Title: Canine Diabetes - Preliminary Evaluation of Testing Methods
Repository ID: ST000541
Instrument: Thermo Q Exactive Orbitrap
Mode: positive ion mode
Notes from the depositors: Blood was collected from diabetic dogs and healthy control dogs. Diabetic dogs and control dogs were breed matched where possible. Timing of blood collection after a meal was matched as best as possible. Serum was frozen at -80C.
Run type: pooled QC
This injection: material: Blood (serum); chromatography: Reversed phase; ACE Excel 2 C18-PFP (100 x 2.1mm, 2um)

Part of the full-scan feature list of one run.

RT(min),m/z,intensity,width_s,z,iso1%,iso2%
8.76,146.4992,1.2e5,62,-,-,-
8.76,82.0221,6.6e5,3,-,-,-
8.77,102.5323,6.7e5,262,-,-,-
8.77,331.1081,9.9e4,1,-,-,-
8.77,194.1746,1.6e5,3,-,-,-
8.77,121.5566,2.1e5,4,-,-,-
8.78,208.1902,2.8e5,4,1,13,-
8.78,130.5619,2.1e5,3,-,-,-
8.78,142.1224,1.9e5,4,-,-,-
8.78,130.0860,1.5e5,4,-,-,-
8.78,89.0597,3.7e5,3,-,-,-
8.78,281.1489,3.4e5,2,1,13,-
8.78,142.5716,1.2e5,3,-,-,-
8.78,247.0844,1.1e5,3,-,-,-
8.78,217.1331,1.2e5,3,-,-,-
8.78,152.9468,1.1e5,120,-,-,-
8.79,88.0756,2.5e5,28,-,-,-
8.79,73.5316,1.4e5,3,-,-,-
8.79,79.0178,3.2e5,2,-,-,-
8.80,82.5371,4.1e5,1,-,-,-
8.81,90.5068,2.0e5,4,-,-,-
8.81,185.0229,3.9e5,267,-,-,-
8.81,186.0184,1.8e5,140,-,-,-
8.83,82.0221,6.8e5,2,-,-,-
8.83,90.5067,1.9e5,1,-,-,-
8.83,88.0233,9.8e4,31,-,-,-
8.84,73.5316,1.4e5,2,-,-,-
8.84,197.1147,1.0e5,4,-,-,-
8.84,79.0178,2.6e5,2,-,-,-
8.85,90.5066,1.9e5,1,-,-,-
8.85,82.0191,1.2e5,5,-,-,-
8.85,155.5045,1.1e5,24,-,-,-
8.85,91.5045,1.0e5,5,-,-,-
8.86,88.5090,1.1e5,6,-,-,-
8.86,82.0221,6.5e5,3,-,-,-
8.86,83.5169,2.4e5,4,-,-,-
8.87,179.0633,1.8e5,4,-,-,-
8.88,73.5316,1.4e5,2,-,-,-
8.88,171.5645,1.2e5,2,2,15,-
8.89,245.1377,2.5e5,2,1,15,-
8.89,95.0438,2.4e5,3,-,-,-
8.90,73.5316,1.4e5,1,-,-,-
8.91,79.0178,3.0e5,4,-,-,-
8.91,90.5067,2.2e5,3,-,-,-
8.92,217.1065,4.1e5,3,1,12,-
8.92,169.0568,1.0e5,2,-,-,-
8.93,363.2366,2.1e5,2,-,-,-
8.93,234.1329,1.2e5,3,-,-,-
8.93,201.0956,1.1e5,2,-,-,-
8.93,345.2264,1.1e5,2,1,23,-
8.93,95.0438,2.6e5,1,-,-,-
8.94,83.5168,2.3e5,1,-,-,-
8.94,73.5316,1.4e5,3,-,-,-
8.94,221.6086,9.8e4,3,-,-,-
8.94,177.1635,9.5e4,2,-,-,-
8.94,253.1766,2.0e5,2,1,15,-
8.94,195.1738,1.1e5,2,1,23,-
8.95,82.0221,6.5e5,5,-,-,-
8.95,331.2081,2.6e5,5,1,18,-
8.95,309.2263,2.9e5,4,1,16,-
8.95,365.1198,2.1e5,2,1,19,-
8.95,326.2528,1.1e5,3,1,12,-
8.96,95.0438,2.6e5,4,-,-,-
8.96,83.5169,2.2e5,1,-,-,-
8.97,129.1273,1.4e5,6,-,-,-
8.97,73.5316,1.4e5,1,-,-,-
8.98,154.9899,5.6e5,271,-,-,-
8.98,99.0138,4.3e5,11,-,-,-
8.98,172.9560,3.3e5,1,-,-,-
8.98,90.5067,2.4e5,1,-,-,-
8.98,77.9985,2.0e5,4,-,-,-
8.98,90.9766,1.9e5,153,-,-,-
8.98,90.0086,1.1e5,5,-,-,-
8.98,174.9531,9.9e4,1,-,-,-
8.99,90.5067,2.1e5,3,-,-,-
8.99,73.5316,1.2e5,1,-,-,-
9.00,363.2367,2.6e5,4,1,25,-
9.00,201.0955,1.1e5,3,2,25,-
9.01,221.6087,4.1e5,5,2,22,-
9.01,345.2263,3.3e5,4,1,22,-
9.02,153.0543,2.2e5,10,-,-,-
9.02,207.1586,5.0e5,2,1,12,-
9.02,229.1406,3.0e5,2,1,11,-
9.02,224.1850,2.5e5,2,1,13,-
9.03,77.9985,1.3e5,2,-,-,-
9.03,156.0417,1.3e5,87,-,-,-
9.04,73.5316,1.4e5,3,-,-,-
9.04,82.5371,4.2e5,20,-,-,-
9.04,79.0178,3.1e5,5,-,-,-
9.04,95.0438,2.8e5,3,-,-,-
9.05,90.5067,2.0e5,2,-,-,-
9.05,380.2633,1.9e5,2,1,24,-
9.06,79.0178,2.7e5,2,-,-,-
9.06,106.0287,2.1e5,186,-,-,-
9.06,168.0157,3.5e5,272,-,-,-
9.07,82.0221,6.6e5,7,-,-,-
9.07,95.0438,2.8e5,2,-,-,-
9.07,83.5169,2.4e5,7,-,-,-
9.07,82.0191,1.3e5,3,-,-,-
9.07,133.0315,2.9e5,3,-,-,-
9.07,90.5067,2.0e5,2,-,-,-
9.07,73.5316,1.5e5,3,-,-,-
9.08,77.9985,1.5e5,3,-,-,-
9.09,83.5169,2.2e5,1,-,-,-
9.09,95.0438,2.6e5,1,-,-,-
9.09,82.0221,6.3e5,3,-,-,-
9.09,90.5067,2.3e5,2,-,-,-
9.10,363.2367,2.1e5,2,1,20,-
9.12,79.0178,2.4e5,1,-,-,-
9.12,77.9985,1.2e5,1,-,-,-
9.12,73.5316,1.5e5,3,-,-,-
9.13,83.5168,2.2e5,2,-,-,-
9.13,82.0221,7.1e5,2,-,-,-
9.13,79.0178,2.8e5,1,-,-,-
9.13,90.5067,2.2e5,2,-,-,-
9.13,104.5318,1.7e5,122,-,-,-
9.13,103.5316,1.1e5,98,-,-,-
9.14,199.9870,6.6e5,238,-,-,-
9.14,95.0437,2.7e5,2,-,-,-
9.14,82.0192,1.5e5,2,-,-,-
9.14,90.5483,1.0e5,29,-,-,-
9.14,83.5168,2.6e5,6,-,-,-
9.15,143.1064,1.3e5,20,-,-,-
9.15,88.5090,1.1e5,11,-,-,-
9.16,183.1377,1.1e5,5,1,12,-
9.17,82.5371,4.0e5,2,-,-,-
9.17,79.0178,2.9e5,3,-,-,-
9.17,90.5067,2.2e5,3,-,-,-
9.17,223.1300,1.0e5,5,-,-,-
9.17,111.5367,4.9e5,238,-,-,-
9.17,95.0438,2.8e5,4,-,-,-
9.17,99.0138,2.6e5,20,-,-,-
9.17,177.1269,2.0e5,3,1,16,-
9.17,77.9985,1.4e5,3,-,-,-
9.17,82.5184,1.1e5,2,-,-,-
9.18,73.5316,1.4e5,1,-,-,-
9.18,199.1303,1.4e5,3,-,-,-
9.19,277.0532,3.1e5,2,1,12,8
9.19,79.0178,2.7e5,2,-,-,-
9.19,177.1480,9.6e4,3,-,-,-
9.20,77.9985,1.3e5,3,-,-,-
9.21,269.1353,1.1e5,12,-,-,-
9.21,90.5067,2.2e5,2,-,-,-
9.21,82.5371,3.9e5,4,-,-,-
9.21,102.0067,3.2e5,15,-,-,-
9.21,219.1375,9.7e4,2,1,27,-
9.22,91.5045,1.1e5,8,-,-,-
9.22,73.5316,1.4e5,2,-,-,-
9.22,189.1117,2.9e5,2,1,11,-
9.22,175.5726,2.9e5,2,2,20,-
9.22,268.0850,1.2e5,3,-,-,-
9.23,171.1011,4.7e5,3,1,13,-
9.23,125.0960,1.2e5,3,-,-,-
9.23,79.0178,2.8e5,2,-,-,-
9.23,90.5067,2.1e5,2,-,-,-
9.25,73.5316,1.5e5,3,-,-,-
9.26,90.0085,1.2e5,13,-,-,-
9.27,82.5371,3.9e5,5,-,-,-
9.27,88.0756,2.6e5,3,-,-,-
9.27,83.5168,2.2e5,3,-,-,-
9.27,82.0221,6.7e5,7,-,-,-
9.28,79.0178,2.6e5,4,-,-,-
9.28,88.5090,1.1e5,3,-,-,-
9.30,73.5316,1.6e5,3,-,-,-
9.31,82.0221,6.5e5,2,-,-,-
9.31,109.0416,2.9e5,131,-,-,-
9.31,83.5168,2.5e5,2,-,-,-
9.31,77.9985,1.5e5,8,-,-,-
9.31,90.0085,1.1e5,10,-,-,-
9.32,90.5066,2.7e5,3,-,-,-
9.33,79.0178,2.5e5,2,-,-,-
9.33,91.5045,9.7e4,4,-,-,-
9.34,99.0138,2.5e5,3,-,-,-
9.34,73.5316,1.6e5,3,-,-,-
9.34,82.5371,3.7e5,2,-,-,-
9.34,102.0066,3.5e5,3,-,-,-
9.34,156.0672,3.0e5,3,2,16,-
9.34,95.0438,2.8e5,3,-,-,-
9.34,83.5168,2.5e5,3,-,-,-
9.34,101.9253,1.2e5,4,-,-,-
9.35,131.1065,5.3e5,7,1,7,-
9.35,236.1849,2.2e5,4,1,14,-
9.35,73.0647,2.1e5,2,-,-,-
9.35,222.1695,1.0e5,3,-,-,-
9.35,159.0648,1.1e5,2,-,-,-
9.36,170.0464,2.5e5,2,2,12,-
9.36,149.5332,1.6e5,2,-,-,-
9.36,102.1408,1.2e5,3,-,-,-
9.36,82.0221,6.5e5,2,-,-,-
9.36,73.0647,1.7e5,5,-,-,-
9.36,88.5089,1.1e5,3,-,-,-
9.37,83.5168,2.1e5,1,-,-,-
9.38,83.5168,2.6e5,3,-,-,-
9.38,90.5067,2.5e5,4,-,-,-
9.38,73.5316,1.5e5,3,-,-,-
9.39,95.0438,2.5e5,2,-,-,-
9.39,211.1688,1.0e5,2,-,-,-
9.40,251.1610,2.8e5,2,1,19,-
9.41,79.0178,2.5e5,1,-,-,-
9.41,91.5044,9.9e4,1,-,-,-
9.42,82.0220,6.2e5,1,-,-,-
9.42,73.5316,1.4e5,2,-,-,-
9.42,102.0069,3.0e5,3,-,-,-
9.43,84.0637,2.5e5,17,-,-,-
9.43,83.5169,2.4e5,3,-,-,-
9.43,79.0178,2.7e5,1,-,-,-
9.43,90.5067,2.6e5,2,-,-,-
9.43,88.5090,1.0e5,4,-,-,-
9.44,102.0608,3.3e5,43,-,-,-
9.44,82.0221,6.3e5,2,-,-,-
9.44,95.0438,2.6e5,3,-,-,-
9.44,73.5316,1.6e5,1,-,-,-
9.45,91.5045,1.1e5,1,-,-,-
9.45,389.2499,1.8e5,4,-,-,-
9.45,367.2682,1.2e5,5,-,-,-
9.46,384.2945,1.9e5,5,-,-,-
9.46,73.5316,1.3e5,1,-,-,-
9.46,77.9985,1.6e5,11,-,-,-
9.47,82.0221,6.3e5,1,-,-,-
9.47,345.2263,4.3e5,2,1,20,-
9.47,82.5371,3.8e5,9,-,-,-
9.47,212.6035,2.2e5,4,-,-,-
9.47,367.2082,1.0e5,5,1,25,-
9.47,102.0063,3.1e5,14,-,-,-
9.47,155.0593,1.1e5,6,-,-,-
9.49,79.0178,2.5e5,3,-,-,-
9.49,82.0191,1.4e5,4,-,-,-
9.50,82.0220,6.3e5,1,-,-,-
9.50,327.2157,2.7e5,3,-,-,-
9.50,83.5168,2.3e5,1,-,-,-
9.52,82.0221,6.1e5,3,-,-,-
9.52,90.5067,2.9e5,2,-,-,-
9.52,88.0756,2.6e5,17,-,-,-
9.52,82.5371,3.8e5,1,-,-,-
9.52,73.5316,1.6e5,4,-,-,-
9.52,88.5090,1.0e5,8,-,-,-
9.53,102.1413,1.0e5,3,-,-,-
9.54,90.5067,2.4e5,1,-,-,-
9.54,82.5371,3.7e5,3,-,-,-
9.54,218.2109,3.1e5,2,1,14,-
9.55,73.5316,1.2e5,1,-,-,-
9.55,95.0437,2.5e5,3,-,-,-
9.55,90.5067,2.8e5,1,-,-,-
9.56,79.0178,2.4e5,3,-,-,-
9.56,77.9985,1.4e5,5,-,-,-
9.57,73.5316,1.4e5,2,-,-,-
9.58,91.5045,1.2e5,6,-,-,-
9.58,83.5169,2.5e5,6,-,-,-
9.59,82.0221,6.4e5,4,-,-,-
9.59,95.0438,2.9e5,4,-,-,-
9.59,79.0178,2.7e5,5,-,-,-
9.60,90.5067,3.0e5,3,-,-,-
9.60,73.5316,1.5e5,3,-,-,-
9.60,88.5090,1.0e5,2,-,-,-
9.61,91.5044,1.1e5,2,-,-,-
9.61,99.0138,2.6e5,31,-,-,-
9.62,82.0221,5.8e5,1,-,-,-
9.62,82.5371,3.9e5,4,-,-,-
9.62,91.5045,1.2e5,2,-,-,-
9.63,90.5067,2.7e5,1,-,-,-
9.63,83.5169,2.5e5,3,-,-,-
9.63,176.1065,1.0e5,3,-,-,-
9.64,345.2263,2.6e5,2,1,18,-
9.64,214.1222,1.1e5,3,-,-,-
9.64,82.0220,6.3e5,1,-,-,-
9.64,134.0444,1.4e5,2,-,-,-
9.64,246.1695,1.0e5,2,-,-,-
9.65,82.5371,3.4e5,1,-,-,-
9.65,161.0958,1.0e5,3,-,-,-
9.65,88.5089,1.0e5,3,-,-,-
9.65,73.5316,1.4e5,3,-,-,-
9.67,79.0177,2.4e5,1,-,-,-
9.68,82.5371,3.7e5,2,-,-,-
9.68,102.0066,3.1e5,5,-,-,-
9.68,83.5168,2.1e5,1,-,-,-
9.68,90.0086,9.8e4,12,-,-,-
9.69,82.0221,6.8e5,3,-,-,-
9.69,147.0619,2.8e5,17,-,-,-
9.69,77.9985,1.6e5,3,-,-,-
9.69,73.5316,1.4e5,2,-,-,-
9.69,91.5045,1.4e5,8,-,-,-
9.69,255.1562,2.3e5,3,1,18,-
9.69,88.5089,1.3e5,11,-,-,-
9.69,90.5067,3.5e5,2,-,-,-
9.70,250.2004,9.9e4,3,-,-,-
9.70,233.1741,3.0e5,4,1,15,-
9.70,89.0080,1.2e5,9,-,-,-
9.71,90.5067,3.1e5,1,-,-,-
9.71,95.0438,3.0e5,7,-,-,-
9.72,73.5316,1.6e5,2,-,-,-
9.73,90.5067,3.1e5,2,-,-,-
9.73,82.0221,6.4e5,1,-,-,-
9.74,82.0221,6.3e5,3,-,-,-
9.75,83.5168,2.3e5,2,-,-,-
9.75,84.0637,2.6e5,9,1,5,-
9.75,79.0178,2.3e5,2,-,-,-
9.75,82.5371,3.4e5,1,-,-,-
9.75,141.1271,1.8e5,4,-,-,-
9.76,149.0593,1.5e5,3,-,-,-
9.76,211.0958,1.4e5,2,-,-,-
9.76,95.0438,2.7e5,1,-,-,-
9.76,82.5371,3.7e5,2,-,-,-
9.77,90.5067,3.0e5,1,-,-,-
9.78,77.9985,1.3e5,5,-,-,-
9.79,83.5168,2.3e5,2,-,-,-
9.79,82.0191,1.1e5,1,-,-,-
9.79,91.5044,1.2e5,1,-,-,-
9.80,82.5371,3.4e5,1,-,-,-
9.80,95.0438,2.6e5,5,-,-,-
9.80,90.5067,3.4e5,4,-,-,-
9.80,73.5316,1.4e5,1,-,-,-
9.81,82.0191,1.3e5,5,-,-,-
9.82,83.5168,2.3e5,2,-,-,-
9.83,91.5045,1.3e5,2,-,-,-
9.84,79.0178,2.3e5,3,-,-,-
9.85,90.5066,3.1e5,1,-,-,-
9.85,203.1273,1.4e5,2,-,-,-
9.85,82.0221,6.2e5,5,-,-,-
9.85,162.0673,2.7e5,2,2,21,-
9.85,73.5316,1.4e5,1,-,-,-
9.86,83.5168,2.6e5,3,-,-,-
9.86,77.9985,1.4e5,20,-,-,-
9.87,91.5045,1.7e5,2,-,-,-
9.87,171.1376,1.5e5,3,-,-,-
9.88,90.5067,3.3e5,2,-,-,-
9.88,367.2080,1.1e5,2,-,-,-
9.88,327.2156,2.6e5,2,-,-,-
9.88,79.0178,2.5e5,2,-,-,-
9.89,82.0221,6.2e5,2,-,-,-
9.89,73.5316,1.6e5,2,-,-,-
9.89,82.5371,3.6e5,4,-,-,-
9.89,83.5169,2.3e5,3,-,-,-
9.90,79.0178,2.3e5,2,-,-,-
9.90,92.5223,4.4e5,45,-,-,-
9.90,73.5316,1.5e5,2,-,-,-
9.91,447.2920,1.1e5,4,-,-,-
9.91,442.3365,2.2e5,5,1,23,-
9.91,141.1272,1.4e5,6,-,-,-
9.93,327.2156,2.5e5,3,1,23,-
9.93,263.1609,1.6e5,4,-,-,-
9.93,205.1583,1.2e5,3,-,-,-
9.93,79.0178,2.3e5,3,-,-,-
9.93,367.2079,9.6e4,2,-,-,-
9.94,223.1686,3.9e5,4,1,20,-
9.94,102.0061,3.3e5,10,-,-,-
9.94,83.5168,2.2e5,3,-,-,-
9.94,91.5045,1.6e5,10,-,-,-
9.95,82.0221,6.5e5,3,-,-,-
9.95,95.0438,2.8e5,3,-,-,-
9.95,205.0967,2.3e5,2,1,14,-
9.95,261.1590,2.3e5,2,-,-,-
9.95,73.5316,1.5e5,4,-,-,-
9.95,283.1405,1.1e5,2,-,-,-
9.95,82.5371,3.4e5,1,-,-,-
9.96,222.1459,3.0e5,13,-,-,-
9.96,200.1640,2.3e5,12,-,-,-
9.96,89.0081,1.2e5,9,-,-,-
9.96,90.5068,3.9e5,5,-,-,-
9.97,82.5371,3.0e5,1,-,-,-
9.98,82.0221,6.1e5,2,-,-,-
9.98,82.5371,3.5e5,1,-,-,-
9.98,90.0085,9.6e4,4,-,-,-
9.99,82.5371,3.6e5,1,-,-,-
10.00,95.0438,2.5e5,4,-,-,-
10.00,79.0178,2.0e5,3,-,-,-
10.01,82.5371,3.4e5,1,-,-,-
10.01,151.1114,1.5e5,27,-,-,-
10.01,102.1416,9.5e4,2,-,-,-
10.01,230.1744,1.5e5,2,-,-,-
10.02,191.1037,1.5e5,23,-,-,-
10.02,79.0178,1.9e5,1,-,-,-
10.03,377.1850,1.9e5,2,1,22,-
10.03,82.5371,3.6e5,2,-,-,-
10.03,265.0812,2.9e5,2,1,14,-
10.03,157.1221,1.3e5,6,-,-,-
10.04,169.1219,1.6e5,29,-,-,-
10.04,216.1954,1.5e5,2,-,-,-
10.04,238.1771,1.3e5,2,-,-,-
10.04,221.0914,1.2e5,4,-,-,-
10.05,90.5068,3.8e5,4,-,-,-
10.05,263.1611,3.0e5,3,1,14,-
10.05,82.0221,6.0e5,2,-,-,-
10.05,214.6190,1.4e5,2,-,-,-
10.05,162.0757,2.9e5,2,1,5,-
10.05,223.1686,2.4e5,3,1,16,-
10.06,349.2574,1.8e5,2,1,19,-
10.06,90.0085,1.0e5,6,-,-,-
10.06,82.5371,3.4e5,1,-,-,-
10.06,79.0178,2.1e5,2,-,-,-
10.06,73.5316,1.8e5,2,-,-,-
10.06,88.5090,1.2e5,15,-,-,-
10.07,90.5067,3.8e5,1,-,-,-
10.07,95.0438,2.7e5,3,-,-,-
10.08,73.5316,1.6e5,1,-,-,-
10.08,82.5371,3.5e5,2,-,-,-
10.09,90.5067,3.6e5,1,-,-,-
10.09,83.5168,2.4e5,5,-,-,-
10.10,101.9256,1.3e5,2,-,-,-
10.10,102.0065,3.2e5,9,-,-,-
10.10,73.5316,1.4e5,2,-,-,-
